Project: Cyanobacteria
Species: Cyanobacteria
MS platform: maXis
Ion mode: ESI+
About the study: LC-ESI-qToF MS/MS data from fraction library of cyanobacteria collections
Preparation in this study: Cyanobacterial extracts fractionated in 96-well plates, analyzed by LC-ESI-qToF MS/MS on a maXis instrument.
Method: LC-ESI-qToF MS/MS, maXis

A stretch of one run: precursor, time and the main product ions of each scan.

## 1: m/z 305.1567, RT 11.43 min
strong (>30%): 305.159
medium (5-30%): 108.875 212.231 261.161 263.713 278.867 303.135
weak (<5%): 91.053 213.254 276.156 303.111

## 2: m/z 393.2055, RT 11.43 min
strong (>30%): 393.210
medium (5-30%): 153.013 195.121 320.194 391.183 391.212 391.256
weak (<5%): 364.149 377.994

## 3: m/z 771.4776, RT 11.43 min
strong (>30%): 163.115 177.116 185.118 239.239 286.311 307.985 383.160 399.277 410.151 495.295 566.909 568.325 631.428 708.536 767.646 768.595 769.579 769.634

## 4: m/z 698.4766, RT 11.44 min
strong (>30%): 698.482
medium (5-30%): 137.109 159.110 197.041 226.962 283.253 311.294 447.327 492.065 517.284 524.284 524.366 532.254 580.473 583.401 629.510 695.920 696.640

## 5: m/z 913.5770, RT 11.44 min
strong (>30%): 494.565 495.565 913.588
medium (5-30%): 180.984 358.280 379.229 403.242 469.336 496.567 605.298 659.381 740.584 861.502 909.882 910.570 910.646 910.716 911.646

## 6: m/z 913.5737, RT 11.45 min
strong (>30%): 494.569 495.570 913.584
medium (5-30%): 252.126 270.211 438.535 469.326 474.251 483.343 496.575 522.580 555.221 631.336 686.386 751.506 909.649 910.646 911.647

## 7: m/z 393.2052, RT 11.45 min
strong (>30%): 393.210
medium (5-30%): 262.855 271.072 390.174 391.207 391.282

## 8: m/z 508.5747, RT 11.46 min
strong (>30%): 508.581
medium (5-30%): 99.079 193.079 199.096 200.105 230.109 235.133 254.286 270.319 441.288 461.360 464.513 465.256 469.329 470.328 472.126 505.318 506.342

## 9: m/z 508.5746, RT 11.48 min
strong (>30%): 508.581
medium (5-30%): 173.125 183.188 226.259 232.138 254.283 268.300 339.216 371.149 464.527 469.331 470.183 470.330 505.337 505.389 505.462 506.519 506.572

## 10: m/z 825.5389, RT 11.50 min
strong (>30%): 825.545
medium (5-30%): 173.136 333.205 438.498 456.344 484.412 501.356 508.588 519.297 520.294 547.320 548.330 549.340 761.523 762.517 779.656 822.600 823.560

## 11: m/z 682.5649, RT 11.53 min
strong (>30%): 682.573
medium (5-30%): 107.970 182.190 266.136 269.140 272.164 311.302 313.192 319.146 359.061 401.229 544.446 551.328 596.526 598.397 621.609 679.422 679.465

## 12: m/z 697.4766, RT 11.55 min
strong (>30%): 697.486
medium (5-30%): 469.280
weak (<5%): 117.055 211.208 285.244 286.244 311.293 315.287 337.306 405.319 441.242 442.261 497.302 535.441 683.653 693.474 694.484 695.433

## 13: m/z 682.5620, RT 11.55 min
strong (>30%): 682.571
medium (5-30%): 138.052 180.105 239.085 277.186 307.326 331.145 373.206 410.256 447.366 457.786 540.350 550.385 650.402 650.925 679.478 680.410 680.899

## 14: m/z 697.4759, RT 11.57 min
strong (>30%): 113.142 211.204 214.154 219.090 226.948 285.241 302.131 311.292 441.246 469.274 470.289 497.302 499.361 662.927 691.571 694.457 694.507 694.549

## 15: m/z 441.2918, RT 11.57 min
strong (>30%): 438.502 439.506 441.298
medium (5-30%): 149.036 215.033 290.939 315.158 343.092 360.193 438.240
weak (<5%): 217.127 232.090 329.149 341.252 358.168 358.966 407.320 438.777

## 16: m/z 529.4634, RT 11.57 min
strong (>30%): 529.468
medium (5-30%): 100.078 155.070 171.110 226.951 277.185 352.356 358.160 366.968 398.355 414.227 440.316 455.371 474.398 500.179 511.495 518.833 526.291

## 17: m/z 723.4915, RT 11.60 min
strong (>30%): 723.499
medium (5-30%): 211.209 469.273 495.290 496.294 686.433
weak (<5%): 225.186 248.255 267.182 285.242 287.252 311.277 312.263 313.287 314.256 384.212 470.283 685.430

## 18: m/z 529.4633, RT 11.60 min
strong (>30%): 97.097 123.077 150.126 209.042 210.122 226.969 254.307 262.713 385.286 405.294 473.337 486.376 497.331 518.830 526.300 526.547 527.317 527.675

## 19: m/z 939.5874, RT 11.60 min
strong (>30%): 939.601
medium (5-30%): 494.565 495.567 659.362 660.355 683.359
weak (<5%): 335.204 347.094 385.223 508.585 522.602 523.600 586.471 661.364 804.872 935.851 936.753 937.774

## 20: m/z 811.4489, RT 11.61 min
strong (>30%): 811.456
medium (5-30%): 222.231 226.958 261.222 321.168 361.201 394.264 434.259 458.791 494.583 497.296 507.325 555.220 557.219 576.288 583.249 584.258 587.394

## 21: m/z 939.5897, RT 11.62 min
strong (>30%): 494.569 495.570 659.361 660.362 683.354
medium (5-30%): 306.201 337.271 496.600 520.582 522.606 662.381 684.358 778.608 861.477 862.491 937.696 937.798 937.984

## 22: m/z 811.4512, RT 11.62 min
strong (>30%): 270.982 329.043 555.218 556.228 583.251 587.292
medium (5-30%): 137.065 150.129 187.070 205.195 242.103 306.176 307.309 323.035 584.257 620.474 700.436 723.499

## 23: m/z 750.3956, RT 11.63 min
strong (>30%): 709.382 710.386 711.381
medium (5-30%): 127.049 331.199 335.179 343.133 477.398 487.182 498.904 621.545 654.345 694.346 712.380 732.589 746.854 747.509 748.496

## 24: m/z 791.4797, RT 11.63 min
strong (>30%): 723.498 724.504 789.482
medium (5-30%): 272.190 313.217 325.241 353.266 469.281 519.282 563.462 564.472 565.471 699.332 725.509 728.469 787.642 788.528 791.476

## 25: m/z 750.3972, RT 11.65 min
strong (>30%): 709.377 710.383 711.378
medium (5-30%): 683.422 693.348 712.379 746.856 747.504 748.512 748.550 750.401
weak (<5%): 123.117 337.279 580.381 653.300 718.429 746.806 747.627

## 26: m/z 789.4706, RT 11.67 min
strong (>30%): 563.459 789.473
medium (5-30%): 149.020 150.125 243.940 313.278 325.231 353.274 535.476 551.238 564.471 605.508 711.386 723.501 724.504 724.542 787.442 787.635

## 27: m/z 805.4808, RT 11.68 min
strong (>30%): 221.084 226.953 270.986 282.125 363.199 381.183 392.322 494.573 498.905 535.260 549.343 555.218 583.255 737.533 744.340 787.485 802.641 805.491

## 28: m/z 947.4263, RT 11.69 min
strong (>30%): 811.465 812.472 947.440
medium (5-30%): 148.929 226.955 232.947 335.266 494.560 555.224 583.267 659.489 813.451 814.465 861.473 862.472 880.445 902.446 945.813

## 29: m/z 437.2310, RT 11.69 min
strong (>30%): 437.235
medium (5-30%): 168.045 171.074 184.896 201.083 201.823 250.987 304.192 305.154 311.224 319.245 339.282 357.156 371.164 434.205 434.255 435.192 435.234

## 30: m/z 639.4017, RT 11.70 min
strong (>30%): 639.407
medium (5-30%): 108.085 123.117 284.260 285.293 349.170 387.237 442.448 455.312 469.252 569.309 570.870 595.098 599.294 636.355 637.407 637.452 637.555

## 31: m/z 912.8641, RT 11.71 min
strong (>30%): 494.566 495.568
medium (5-30%): 141.072 190.907 214.788 226.948 235.136 249.087 378.900 440.291 496.572 523.297 651.858 908.923 909.541 909.660 909.744 910.667

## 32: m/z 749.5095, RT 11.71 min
strong (>30%): 749.518
medium (5-30%): 469.277 521.307 709.382 710.385 711.381
weak (<5%): 243.084 285.242 470.279 471.290 522.313 693.347 712.384 713.386

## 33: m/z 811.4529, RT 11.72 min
strong (>30%): 811.461
medium (5-30%): 555.221 556.222 583.254 584.252
weak (<5%): 149.055 270.983 271.986 273.181 283.012 289.000 453.281 557.221 585.256 586.266 749.517 807.570 809.561

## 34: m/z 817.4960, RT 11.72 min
strong (>30%): 749.517 750.521
medium (5-30%): 469.278 470.274 663.474 749.307 751.529 771.498 813.461 814.456 815.509
weak (<5%): 361.447 494.562 521.313 557.208 773.497 813.677 815.676

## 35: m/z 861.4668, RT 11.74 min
strong (>30%): 861.474
medium (5-30%): 441.302 583.254 584.248 605.235 606.236 859.531
weak (<5%): 270.982 276.070 310.230 339.200 363.260 442.298 607.239 661.430 859.469 859.643 859.687

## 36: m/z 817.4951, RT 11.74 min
strong (>30%): 749.515 750.520
medium (5-30%): 469.278 521.308 751.522 772.503 813.472 815.505 817.506
weak (<5%): 470.279 557.219 752.524 771.496 814.468 815.585 815.634

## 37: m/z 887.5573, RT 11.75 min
strong (>30%): 749.516 750.519
medium (5-30%): 286.150 455.319 469.284 516.248 521.318 531.234 547.265 548.284 575.268 576.261 749.641 751.521 752.512 883.715 885.565 887.568

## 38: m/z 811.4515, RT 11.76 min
strong (>30%): 811.458
medium (5-30%): 270.986 555.219 556.225 583.250 584.253 749.514
weak (<5%): 150.127 289.992 302.212 329.024 469.274 558.217 585.247 586.265 750.516 808.500 809.678

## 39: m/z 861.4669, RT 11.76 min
strong (>30%): 861.472
medium (5-30%): 288.996 441.299 583.252 584.249 585.249 605.234 859.540 859.619
weak (<5%): 195.138 301.210 536.295 555.482 607.238 608.226 750.523 799.536 859.454

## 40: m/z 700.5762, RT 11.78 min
strong (>30%): 698.985 700.581
medium (5-30%): 150.125 226.951 296.221 311.295 362.924 382.194 430.918 459.305 498.916 682.553 685.602 697.189 697.565 698.434 698.482 698.569

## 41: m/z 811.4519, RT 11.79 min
strong (>30%): 811.461
medium (5-30%): 555.221 583.251
weak (<5%): 151.130 270.982 272.981 301.210 329.026 331.022 556.226 557.223 584.253 585.247 586.260 746.964 749.521 808.531 809.567

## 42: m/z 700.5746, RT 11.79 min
strong (>30%): 700.584
medium (5-30%): 140.975 158.969 226.950 281.114 311.293 430.911 498.898 566.888 632.443 653.320 697.143 697.359 697.405 697.532 698.477 698.638 698.992

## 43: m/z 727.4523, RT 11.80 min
strong (>30%): 685.444 727.458
medium (5-30%): 150.060 193.195 255.218 256.258 308.299 409.289 496.359 546.461 548.472 659.896 686.434 687.438 724.561 725.127 725.511 725.690

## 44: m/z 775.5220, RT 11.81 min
strong (>30%): 265.173 271.069 495.300 495.580 521.319 771.488 772.492 772.565 773.509 773.658
medium (5-30%): 275.209 311.263 359.259 374.310 444.463 494.570 773.341 773.599

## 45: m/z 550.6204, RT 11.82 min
strong (>30%): 122.097 157.071 199.085 231.082 240.092 254.280 274.190 282.318 314.743 433.236 481.266 481.305 492.549 520.593 536.588 548.280 548.370 548.860

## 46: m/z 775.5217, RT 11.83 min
strong (>30%): 494.563 771.483 772.485 775.531
medium (5-30%): 101.027 201.069 226.949 278.137 345.163 371.156 377.206 495.296 496.300 521.311 772.612 773.495 773.516 773.609

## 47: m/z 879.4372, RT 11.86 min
strong (>30%): 811.463 812.462 879.448
medium (5-30%): 494.563 555.220 583.255 813.460 814.457
weak (<5%): 556.224 584.254 877.650

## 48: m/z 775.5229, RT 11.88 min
strong (>30%): 775.532
medium (5-30%): 469.277 547.324
weak (<5%): 145.053 285.243 363.288 447.315 470.282 494.566 522.309 548.326 613.475 637.417 771.489 771.597 772.478 772.855 773.485

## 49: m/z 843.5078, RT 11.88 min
strong (>30%): 775.529 776.534
medium (5-30%): 447.219 448.224 462.239 469.276 470.271 490.266 547.325 548.271 549.335 580.278 614.472 777.533 797.505 811.457 839.548 841.703

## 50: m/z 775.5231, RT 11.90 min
strong (>30%): 775.531
medium (5-30%): 469.275 547.324
weak (<5%): 231.097 285.243 313.277 470.282 471.285 497.307 498.322 519.288 548.327 549.332 771.484 772.486 772.866 773.495 773.865

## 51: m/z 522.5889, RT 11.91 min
strong (>30%): 522.595
medium (5-30%): 210.111 240.293 249.150 270.319 362.352 441.294 456.306 464.520 478.576 485.293 490.285 519.309 519.363 519.565 520.317 520.361 520.576

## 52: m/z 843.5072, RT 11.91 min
strong (>30%): 775.530 776.535
medium (5-30%): 447.221 462.241 469.277 470.300 475.242 494.569 509.271 547.323 548.273 578.313 777.543 781.709 797.502 811.474 839.728 841.724

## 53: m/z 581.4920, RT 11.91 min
strong (>30%): 579.346 581.500
medium (5-30%): 173.083 242.930 243.936 254.282 282.318 294.940 311.930 361.262 489.994 494.563 536.569 537.572 539.416 541.457 578.634 579.494

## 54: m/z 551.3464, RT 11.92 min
strong (>30%): 551.349
medium (5-30%): 150.124 162.125 164.107 207.131 254.285 282.314 298.349 353.227 407.219 419.218 492.553 493.557 507.485 518.842 543.884 548.394 549.506

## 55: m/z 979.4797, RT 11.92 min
strong (>30%): 775.534 776.531 811.460
medium (5-30%): 207.037 209.043 281.061 299.082 415.268 421.241 519.282 545.193 553.386 777.542 797.499 812.465 933.497 976.962 977.719

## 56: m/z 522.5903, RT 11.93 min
strong (>30%): 522.597
medium (5-30%): 162.067 171.003 245.171 270.312 271.335 311.129 338.155 387.292 439.174 519.562 520.573
weak (<5%): 133.088 223.128 240.250 269.303 269.333 492.539

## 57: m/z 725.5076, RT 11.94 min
strong (>30%): 119.083 164.107 271.997 297.189 403.215 429.369 472.451 595.356 641.367 656.571 685.210 685.432 688.385 706.595 717.094 721.431 723.411 725.518

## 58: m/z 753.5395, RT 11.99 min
strong (>30%): 313.275 335.258 591.497
medium (5-30%): 137.137 149.131 161.133 257.243 261.219 317.249 403.275 573.492 574.493 575.494 592.499 593.505 675.537 735.536 736.550

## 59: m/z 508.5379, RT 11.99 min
strong (>30%): 121.101 254.282 256.266 264.270 283.331 284.304 285.307 324.897 368.399 381.197 437.225 448.322 489.400 494.495 495.404 505.364 505.422 505.574

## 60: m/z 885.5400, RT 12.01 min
strong (>30%): 775.526 885.552
medium (5-30%): 219.101 494.576 519.300 575.282 576.238 776.464 776.536 778.486 787.853 813.463 814.472 825.524 882.542 882.591 883.588 883.778
